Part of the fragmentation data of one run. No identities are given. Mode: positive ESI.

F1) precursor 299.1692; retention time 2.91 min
peak 299.168 999
peak 164.078 177
peak 154.097 164
peak 171.113 154
peak 136.080 138
peak 153.103 122
peak 199.112 106
peak 98.066 105
peak 281.167 101
peak 213.131 98
peak 113.104 90
peak 181.110 85
peak 178.092 75
peak 147.088 69
peak 84.078 68
peak 211.120 68
peak 152.102 66
peak 149.080 65

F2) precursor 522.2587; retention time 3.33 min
peak 522.253 999
peak 203.105 624
peak 217.132 205
peak 215.133 197
peak 130.051 191
peak 136.073 187
peak 157.057 187
peak 171.110 181
peak 237.137 170
peak 186.156 168
peak 199.060 168
peak 282.143 164
peak 397.098 164
peak 173.126 162
peak 272.055 160
peak 192.067 158
peak 217.096 150
peak 265.030 150

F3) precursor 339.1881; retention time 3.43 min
peak 196.095 999
peak 136.074 391
peak 197.079 251
peak 151.073 205
peak 164.068 153
peak 197.099 144
peak 137.061 140
peak 194.113 87
peak 198.094 63
peak 182.075 60
peak 108.080 57
peak 140.104 57
peak 137.082 56
peak 84.082 53
peak 126.091 51
peak 146.063 49
peak 150.088 45
peak 123.064 43

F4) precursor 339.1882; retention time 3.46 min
peak 196.094 999
peak 136.075 455
peak 197.083 282
peak 151.076 190
peak 137.058 154
peak 164.069 97
peak 140.068 79
peak 135.068 68
peak 182.082 68
peak 137.082 67
peak 154.085 63
peak 134.060 57
peak 150.091 45
peak 126.092 43
peak 91.054 42
peak 139.091 34
peak 265.080 34
peak 114.064 33

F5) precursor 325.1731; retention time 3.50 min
peak 136.075 999
peak 164.070 456
peak 165.076 113
peak 225.098 98
peak 195.089 94
peak 115.055 77
peak 258.111 54
peak 94.070 54
peak 148.071 47
peak 152.076 47
peak 159.096 47
peak 137.073 46
peak 206.079 44
peak 93.068 43
peak 172.108 42
peak 159.059 42
peak 175.084 41
peak 209.111 41

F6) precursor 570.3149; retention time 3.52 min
peak 185.160 999
peak 245.108 747
peak 129.101 526
peak 267.152 421
peak 458.192 404
peak 136.074 400
peak 440.235 378
peak 455.274 356
peak 468.234 352
peak 138.057 347
peak 225.101 343
peak 110.074 339
peak 187.105 326
peak 99.070 321
peak 254.073 321
peak 309.133 321
peak 181.092 317
peak 204.105 317

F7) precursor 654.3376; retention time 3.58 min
peak 654.343 999
peak 287.129 237
peak 567.542 218
peak 228.120 199
peak 388.190 190
peak 494.024 190
peak 406.193 187
peak 193.085 180
peak 263.145 178
peak 407.222 176
peak 182.089 171
peak 339.133 171
peak 315.137 168
peak 338.194 168
peak 157.076 164
peak 590.231 164
peak 136.076 161
peak 258.119 161

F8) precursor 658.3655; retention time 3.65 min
peak 658.371 999
peak 180.099 514
peak 136.076 389
peak 445.147 288
peak 207.049 252
peak 243.134 231
peak 130.057 218
peak 439.146 205
peak 286.051 192
peak 295.195 192
peak 493.761 189
peak 389.193 187
peak 502.039 187
peak 621.250 187
peak 385.131 182
peak 243.034 177
peak 135.096 174
peak 514.128 174

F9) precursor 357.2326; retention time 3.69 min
peak 196.094 999
peak 198.075 481
peak 197.097 107
peak 133.085 94
peak 199.074 88
peak 199.182 87
peak 194.079 85
peak 136.074 76
peak 180.061 65
peak 177.107 62
peak 212.089 57
peak 126.090 46
peak 184.059 43
peak 152.065 42
peak 195.083 40
peak 261.159 39
peak 303.175 38
peak 196.137 37

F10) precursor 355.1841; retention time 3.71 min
peak 196.096 999
peak 136.074 237
peak 180.063 232
peak 138.054 201
peak 152.069 114
peak 198.074 98
peak 197.098 83
peak 166.049 75
peak 126.090 59
peak 137.083 46
peak 140.069 46
peak 184.059 44
peak 120.044 36
peak 154.081 32
peak 138.092 27
peak 181.066 27
peak 153.074 24
peak 167.049 22

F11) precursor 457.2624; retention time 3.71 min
peak 317.107 999
peak 299.103 143
peak 126.095 86
peak 243.085 50
peak 171.061 46
peak 171.108 44
peak 318.090 40
peak 333.138 35
peak 168.100 34
peak 388.186 33
peak 154.049 32
peak 180.098 31
peak 231.110 30
peak 346.132 29
peak 84.080 27
peak 422.196 27
peak 181.101 27
peak 179.065 27

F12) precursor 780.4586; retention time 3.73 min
peak 133.084 999
peak 177.113 735
peak 780.460 435
peak 155.069 303
peak 87.045 294
peak 763.418 286
peak 763.446 278
peak 221.136 268
peak 261.131 241
peak 199.101 235
peak 89.063 228
peak 349.181 221
peak 99.043 209
peak 217.106 207
peak 195.121 197
peak 125.061 195
peak 111.045 192
peak 287.145 172

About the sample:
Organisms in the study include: Homo sapiens, Bacteria
MS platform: Orbitrap Fusion
Preparation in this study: Fecal samples; TMT MS3 quantitative proteomics on Orbitrap Fusion; metabolomics by LC-MS/MS on Bruker Maxis qTOF.
Data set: UC Severity Multiomics MSV000082094
Tags: Ulcerative Colitis, Metaproteomics, Quantitative Proteomics
Repository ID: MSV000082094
